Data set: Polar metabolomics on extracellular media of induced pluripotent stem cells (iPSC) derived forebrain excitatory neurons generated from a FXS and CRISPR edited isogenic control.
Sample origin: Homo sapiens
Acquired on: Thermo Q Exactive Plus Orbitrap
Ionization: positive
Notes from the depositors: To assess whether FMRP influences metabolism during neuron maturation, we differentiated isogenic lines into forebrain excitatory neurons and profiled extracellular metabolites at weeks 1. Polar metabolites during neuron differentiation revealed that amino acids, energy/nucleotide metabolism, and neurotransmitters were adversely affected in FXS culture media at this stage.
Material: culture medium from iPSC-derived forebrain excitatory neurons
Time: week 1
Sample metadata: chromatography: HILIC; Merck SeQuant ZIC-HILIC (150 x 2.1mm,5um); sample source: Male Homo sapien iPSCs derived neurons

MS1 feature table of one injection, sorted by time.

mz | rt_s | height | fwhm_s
194.940 | 818 | 3.1e4 | 154
107.049 | 818 | 2.8e4 | 7
94.046 | 818 | 2.3e4 | 10
171.157 | 818 | 2.1e4 | 16
229.235 | 818 | 2.1e4 | 13
212.986 | 820 | 2.8e4 | 12
146.154 | 820 | 2.2e4 | 17
124.041 | 821 | 1.4e5 | 10
398.265 | 821 | 2.8e4 | 73
192.102 | 823 | 3.1e4 | 161
181.097 | 823 | 2.1e4 | 10
168.158 | 824 | 2.8e4 | 20
358.233 | 824 | 2.3e4 | 10
140.071 | 824 | 1.9e4 | 29
70.066 | 826 | 2.9e5 | 25
201.973 | 826 | 5.0e4 | 68
170.081 | 826 | 2.8e4 | 91
203.184 | 826 | 2.6e4 | 20
126.128 | 826 | 2.4e4 | 26
74.076 | 826 | 2.3e4 | 105
113.060 | 826 | 2.1e4 | 29
137.107 | 827 | 3.4e4 | 51
252.144 | 827 | 2.7e4 | 7
189.123 | 827 | 2.4e4 | 19
141.051 | 829 | 2.3e5 | 148
127.123 | 829 | 3.3e4 | 120
340.267 | 829 | 3.1e4 | 23
194.137 | 830 | 3.0e4 | 58
138.103 | 830 | 2.8e4 | 44
178.059 | 830 | 2.4e4 | 42
135.077 | 830 | 2.3e4 | 31
186.149 | 830 | 2.2e4 | 9
237.196 | 832 | 2.6e4 | 80
129.070 | 832 | 2.0e4 | 13
124.041 | 833 | 1.4e5 | 17
212.084 | 833 | 3.9e4 | 17
87.045 | 833 | 3.2e4 | 15
150.091 | 833 | 2.8e4 | 84
173.129 | 833 | 2.7e4 | 74
215.094 | 833 | 2.3e4 | 19
105.074 | 833 | 2.0e4 | 28
107.049 | 834 | 2.5e4 | 10
374.903 | 834 | 2.5e4 | 36
283.165 | 834 | 2.1e4 | 26
166.975 | 836 | 3.0e4 | 62
173.992 | 836 | 1.9e4 | 25
145.108 | 837 | 4.6e4 | 49
146.092 | 837 | 3.5e4 | 42
182.085 | 837 | 2.7e4 | 33
197.129 | 837 | 2.5e4 | 134
247.176 | 837 | 2.4e4 | 6
124.004 | 837 | 2.2e4 | 58
97.085 | 837 | 2.0e4 | 28
184.133 | 837 | 2.0e4 | 17
308.886 | 839 | 2.7e4 | 19
120.091 | 840 | 4.1e4 | 44
219.989 | 840 | 2.9e4 | 112
265.112 | 840 | 2.3e4 | 15
121.084 | 840 | 2.2e4 | 16
198.007 | 840 | 2.2e4 | 13
129.074 | 840 | 2.1e4 | 16
74.077 | 840 | 1.5e4 | 7
74.117 | 843 | 2.5e4 | 67
127.098 | 845 | 2.4e5 | 54
203.007 | 845 | 6.8e4 | 147
156.074 | 845 | 1.7e4 | 17
143.011 | 846 | 2.3e4 | 16
365.105 | 846 | 2.0e4 | 16
187.945 | 846 | 1.7e4 | 13
164.115 | 846 | 1.6e4 | 6
238.144 | 848 | 1.7e4 | 13
220.925 | 849 | 3.1e4 | 74
183.102 | 849 | 1.8e4 | 13
168.946 | 850 | 3.2e4 | 110
261.946 | 850 | 2.5e4 | 99
221.017 | 850 | 2.1e4 | 15
218.949 | 850 | 2.1e4 | 15
174.112 | 850 | 1.6e4 | 17
124.041 | 852 | 1.5e5 | 22
167.107 | 852 | 3.0e4 | 33
238.898 | 852 | 2.3e4 | 45
149.071 | 852 | 2.3e4 | 45
140.069 | 853 | 3.1e4 | 74
199.041 | 853 | 2.1e4 | 35
116.127 | 855 | 2.7e4 | 20
83.050 | 855 | 2.7e4 | 35
219.983 | 855 | 2.3e4 | 39
184.133 | 855 | 2.0e4 | 15
117.139 | 856 | 2.9e4 | 71
113.060 | 856 | 2.8e4 | 60
107.049 | 856 | 2.4e4 | 48
213.123 | 856 | 2.0e4 | 19
242.914 | 858 | 2.6e4 | 32
88.073 | 858 | 2.3e4 | 7
70.066 | 859 | 2.6e5 | 39
238.180 | 859 | 2.5e4 | 13
189.123 | 859 | 2.2e4 | 54
212.164 | 859 | 2.1e4 | 35
158.137 | 859 | 1.9e4 | 22
136.065 | 859 | 1.6e4 | 9
120.091 | 861 | 3.6e4 | 32
215.094 | 861 | 2.4e4 | 20
252.144 | 861 | 2.3e4 | 35
300.904 | 861 | 2.2e4 | 52
136.112 | 861 | 1.9e4 | 15
264.196 | 861 | 1.5e4 | 7
104.107 | 862 | 1.9e5 | 17
212.087 | 862 | 3.4e4 | 13
209.165 | 862 | 2.3e4 | 15
285.200 | 862 | 1.9e4 | 10
185.128 | 862 | 1.8e4 | 10
85.051 | 862 | 1.6e4 | 12
222.920 | 864 | 3.4e4 | 90
180.138 | 864 | 2.5e4 | 42
137.107 | 864 | 2.4e4 | 32
123.007 | 864 | 2.0e4 | 28
239.932 | 865 | 3.4e4 | 115
87.045 | 865 | 1.9e4 | 33
175.123 | 865 | 1.7e4 | 22
74.103 | 866 | 3.6e4 | 10
274.057 | 866 | 3.3e4 | 151
159.100 | 866 | 2.9e4 | 161
156.150 | 866 | 2.5e4 | 39
304.937 | 866 | 2.3e4 | 68
134.081 | 866 | 2.1e4 | 31
134.060 | 866 | 2.0e4 | 10
259.891 | 868 | 3.1e4 | 28
118.069 | 868 | 2.7e4 | 83
188.942 | 868 | 2.4e4 | 49
166.098 | 868 | 2.0e4 | 7
97.065 | 868 | 2.0e4 | 9
126.128 | 868 | 1.9e4 | 12
139.075 | 868 | 1.7e4 | 29
167.093 | 868 | 1.7e4 | 12
195.138 | 868 | 1.6e4 | 16
97.085 | 869 | 1.8e4 | 12
103.055 | 869 | 1.8e4 | 16
133.086 | 869 | 1.7e4 | 9
758.222 | 869 | 1.6e4 | 12
153.091 | 871 | 2.4e4 | 31
198.906 | 871 | 2.3e4 | 28
120.056 | 871 | 2.1e4 | 19
104.037 | 871 | 2.0e4 | 19
94.046 | 871 | 2.0e4 | 9
290.034 | 872 | 3.1e4 | 184
186.149 | 872 | 2.3e4 | 17
162.113 | 872 | 1.9e4 | 10
118.082 | 874 | 6.1e4 | 71
158.093 | 874 | 2.4e4 | 16
141.091 | 874 | 1.9e4 | 19
197.972 | 874 | 1.6e4 | 15
143.011 | 875 | 2.0e4 | 19
405.199 | 875 | 1.9e4 | 10
183.028 | 877 | 2.0e4 | 9
79.022 | 877 | 1.8e4 | 16
162.091 | 877 | 1.6e4 | 16
185.128 | 878 | 2.6e4 | 16
88.073 | 878 | 2.6e4 | 35
684.202 | 878 | 1.8e4 | 23
165.071 | 878 | 1.7e4 | 17
156.150 | 878 | 1.6e4 | 10
203.184 | 879 | 2.1e4 | 9
214.981 | 879 | 2.1e4 | 13
238.898 | 879 | 2.0e4 | 35
124.041 | 881 | 1.5e5 | 29
222.966 | 881 | 4.0e4 | 122
106.053 | 881 | 2.1e4 | 28
156.080 | 881 | 1.5e4 | 13
155.107 | 882 | 2.0e4 | 25
174.113 | 882 | 1.9e4 | 16
291.068 | 884 | 2.9e4 | 67
173.992 | 884 | 2.6e4 | 49
160.116 | 884 | 2.5e4 | 48
215.094 | 884 | 2.4e4 | 19
188.107 | 884 | 2.2e4 | 49
122.060 | 884 | 2.1e4 | 26
175.131 | 884 | 1.9e4 | 17
121.084 | 884 | 1.9e4 | 25
200.165 | 884 | 1.5e4 | 13
129.074 | 885 | 1.6e4 | 10
212.084 | 887 | 3.9e4 | 46
101.985 | 887 | 2.6e4 | 13
229.235 | 887 | 2.3e4 | 22
275.175 | 887 | 2.2e4 | 13
292.908 | 888 | 2.3e4 | 7
97.085 | 888 | 2.0e4 | 20
172.156 | 888 | 1.7e4 | 6
209.154 | 890 | 2.1e4 | 22
153.066 | 890 | 2.0e4 | 19
130.032 | 890 | 2.0e4 | 28
140.986 | 890 | 2.0e4 | 26
278.202 | 890 | 2.0e4 | 10
241.216 | 890 | 1.9e4 | 10
146.137 | 890 | 1.6e4 | 13
300.645 | 891 | 3.5e4 | 77
373.322 | 891 | 3.0e4 | 77
116.127 | 891 | 2.4e4 | 39
164.115 | 891 | 2.1e4 | 7
398.265 | 891 | 2.1e4 | 12
89.073 | 891 | 1.9e4 | 9
187.108 | 891 | 1.8e4 | 16
374.903 | 893 | 2.8e4 | 32
220.925 | 893 | 2.4e4 | 15
183.102 | 893 | 2.0e4 | 26
220.169 | 893 | 2.0e4 | 9
235.080 | 893 | 1.9e4 | 23
133.086 | 893 | 1.9e4 | 19
143.011 | 894 | 1.8e4 | 32
120.091 | 895 | 3.3e4 | 19
181.122 | 895 | 2.5e4 | 28
184.133 | 895 | 2.0e4 | 25
126.103 | 895 | 1.8e4 | 19
115.123 | 897 | 2.6e5 | 23
203.184 | 897 | 1.8e4 | 15
219.983 | 898 | 2.7e4 | 39
160.116 | 898 | 2.2e4 | 7
178.086 | 898 | 1.4e4 | 10
242.914 | 900 | 2.0e4 | 16
275.091 | 901 | 4.0e4 | 138
195.138 | 901 | 1.8e4 | 22
251.200 | 903 | 2.3e4 | 46
120.091 | 904 | 3.3e4 | 7
125.986 | 904 | 2.7e4 | 44
153.077 | 904 | 2.2e4 | 13
218.864 | 904 | 1.8e4 | 28
234.149 | 904 | 1.7e4 | 9
118.083 | 906 | 4.7e4 | 41
74.103 | 906 | 3.1e4 | 25
209.128 | 906 | 2.3e4 | 65
138.103 | 906 | 2.0e4 | 9
142.142 | 906 | 1.8e4 | 16
163.098 | 906 | 1.8e4 | 17
118.092 | 907 | 3.0e4 | 83
221.931 | 907 | 2.4e4 | 61
168.123 | 907 | 2.3e4 | 22
213.148 | 907 | 2.3e4 | 17
170.093 | 907 | 2.2e4 | 17
75.103 | 907 | 2.2e4 | 29
97.085 | 907 | 2.1e4 | 19
83.015 | 907 | 2.0e4 | 12
216.123 | 907 | 1.6e4 | 16
124.041 | 909 | 1.4e5 | 52
182.085 | 909 | 2.6e4 | 15
239.106 | 909 | 2.2e4 | 17
365.105 | 909 | 2.1e4 | 15
97.065 | 909 | 2.0e4 | 12
96.056 | 909 | 1.9e4 | 12
297.242 | 910 | 2.4e4 | 33
141.091 | 910 | 2.0e4 | 17
134.060 | 911 | 1.7e4 | 10
104.071 | 913 | 3.3e5 | 19
212.084 | 913 | 4.1e4 | 33
282.933 | 913 | 3.1e4 | 131
234.149 | 913 | 2.5e4 | 10
198.906 | 913 | 2.3e4 | 33
148.087 | 913 | 2.3e4 | 44
183.102 | 913 | 2.0e4 | 10
83.061 | 914 | 2.6e5 | 99
165.071 | 914 | 2.1e4 | 19
129.070 | 914 | 2.1e4 | 62
167.090 | 914 | 2.0e4 | 39
229.236 | 916 | 2.1e4 | 20
118.074 | 916 | 1.9e4 | 10
251.070 | 917 | 2.5e4 | 51
134.081 | 917 | 2.3e4 | 10
285.200 | 917 | 1.9e4 | 7
158.137 | 917 | 1.9e4 | 23
115.123 | 919 | 2.7e5 | 39
212.106 | 919 | 3.9e4 | 17
283.165 | 919 | 2.5e4 | 17
235.180 | 919 | 2.3e4 | 36
237.909 | 919 | 2.3e4 | 38
304.937 | 919 | 2.1e4 | 35
172.156 | 919 | 1.6e4 | 19
155.107 | 920 | 2.1e4 | 17
163.098 | 920 | 1.9e4 | 9
130.050 | 922 | 2.5e4 | 10
97.065 | 922 | 2.1e4 | 23
291.068 | 923 | 3.1e4 | 13
239.106 | 923 | 2.4e4 | 9
135.077 | 923 | 1.8e4 | 17
120.091 | 925 | 3.7e4 | 25
224.881 | 925 | 2.2e4 | 86
139.075 | 925 | 1.9e4 | 12
160.116 | 926 | 2.8e4 | 20
758.221 | 926 | 2.2e4 | 16
189.123 | 926 | 2.2e4 | 23
140.070 | 926 | 1.5e4 | 10
238.180 | 927 | 2.2e4 | 55
174.113 | 927 | 2.2e4 | 44
168.946 | 927 | 2.1e4 | 15
239.932 | 927 | 2.1e4 | 26
123.007 | 927 | 2.0e4 | 13
192.175 | 927 | 2.0e4 | 10
213.148 | 927 | 1.8e4 | 16
146.154 | 929 | 2.3e4 | 20
120.056 | 929 | 2.1e4 | 12
227.200 | 929 | 2.0e4 | 28
241.216 | 929 | 1.7e4 | 23
103.055 | 930 | 2.2e4 | 32
209.154 | 930 | 2.1e4 | 38
200.165 | 930 | 2.1e4 | 9
79.022 | 933 | 2.6e4 | 58
116.127 | 933 | 2.5e4 | 57
220.925 | 933 | 2.0e4 | 35
223.119 | 935 | 2.7e4 | 15
260.925 | 935 | 2.4e4 | 46
199.170 | 935 | 2.0e4 | 12
220.169 | 935 | 2.0e4 | 12
285.181 | 935 | 1.9e4 | 16
200.128 | 935 | 1.8e4 | 10
104.071 | 936 | 3.1e5 | 55
118.082 | 936 | 6.7e4 | 73
238.943 | 936 | 2.8e4 | 93
243.913 | 936 | 2.4e4 | 91
173.129 | 936 | 2.4e4 | 64
238.180 | 936 | 2.1e4 | 10
97.085 | 938 | 2.1e4 | 33
196.133 | 938 | 1.9e4 | 15
74.061 | 939 | 2.3e5 | 64
118.083 | 939 | 6.9e4 | 28
374.903 | 939 | 2.5e4 | 55
167.093 | 939 | 2.0e4 | 9
218.949 | 940 | 3.1e4 | 33
239.106 | 940 | 3.0e4 | 16
285.200 | 940 | 2.7e4 | 20
242.879 | 940 | 2.5e4 | 93
188.107 | 940 | 2.5e4 | 28
201.973 | 940 | 2.5e4 | 49
140.070 | 940 | 2.4e4 | 15
201.123 | 940 | 2.1e4 | 9
228.123 | 940 | 1.9e4 | 10
83.061 | 942 | 2.6e5 | 39
189.123 | 942 | 1.9e4 | 7
212.106 | 943 | 4.4e4 | 20
237.196 | 943 | 2.5e4 | 30
168.113 | 943 | 1.6e4 | 15
154.913 | 945 | 2.1e4 | 30
127.087 | 948 | 2.0e5 | 74
71.069 | 948 | 2.2e4 | 33
186.912 | 948 | 2.0e4 | 33
135.077 | 948 | 1.9e4 | 13
120.091 | 949 | 4.2e4 | 22
146.060 | 949 | 2.0e4 | 16
291.068 | 951 | 3.0e4 | 36
89.108 | 952 | 1.7e5 | 76
160.116 | 952 | 2.7e4 | 46
684.202 | 952 | 2.6e4 | 46
183.102 | 952 | 2.3e4 | 35
130.032 | 952 | 2.1e4 | 12
259.891 | 954 | 2.5e4 | 65
143.011 | 954 | 2.3e4 | 45
130.050 | 955 | 2.9e4 | 23
153.077 | 956 | 2.3e4 | 12
209.165 | 956 | 2.1e4 | 23
173.992 | 956 | 2.1e4 | 25
206.190 | 956 | 2.0e4 | 23
203.184 | 956 | 2.0e4 | 32
115.123 | 958 | 2.6e5 | 25
142.097 | 958 | 2.3e4 | 13
221.931 | 958 | 2.1e4 | 26
148.087 | 958 | 2.0e4 | 19
177.091 | 958 | 1.9e4 | 15
154.097 | 959 | 2.9e4 | 97
170.081 | 959 | 2.4e4 | 60
389.345 | 959 | 1.6e4 | 12
124.041 | 961 | 1.3e5 | 17
211.200 | 961 | 2.8e4 | 106
141.983 | 961 | 2.1e4 | 16
156.150 | 961 | 2.1e4 | 12
118.092 | 962 | 2.8e4 | 16
115.055 | 962 | 2.2e4 | 46
158.137 | 962 | 1.9e4 | 15
146.154 | 962 | 1.8e4 | 20
120.091 | 964 | 3.5e4 | 15
155.107 | 964 | 2.3e4 | 22
88.079 | 965 | 2.6e4 | 10
195.138 | 965 | 2.5e4 | 49
275.175 | 965 | 2.0e4 | 16
137.096 | 965 | 1.9e4 | 17
190.134 | 965 | 1.9e4 | 15
241.216 | 967 | 2.6e4 | 16
283.165 | 967 | 2.2e4 | 19
134.081 | 968 | 2.0e4 | 26
138.103 | 968 | 2.0e4 | 39
167.093 | 968 | 1.7e4 | 12
98.985 | 970 | 2.4e4 | 17
124.004 | 970 | 2.0e4 | 16
107.086 | 970 | 1.8e4 | 10
97.065 | 971 | 2.4e4 | 32
182.118 | 972 | 2.7e4 | 36
167.090 | 972 | 2.3e4 | 33
201.123 | 972 | 2.1e4 | 16
139.075 | 974 | 2.6e4 | 13
198.906 | 974 | 1.9e4 | 12
84.012 | 974 | 1.9e4 | 12
120.090 | 975 | 3.4e4 | 13
74.117 | 975 | 2.3e4 | 16
229.235 | 975 | 2.1e4 | 13
223.954 | 977 | 2.5e4 | 26
179.990 | 978 | 1.8e4 | 10
684.202 | 981 | 2.3e4 | 7
220.170 | 983 | 1.8e4 | 12
183.169 | 984 | 2.3e4 | 9
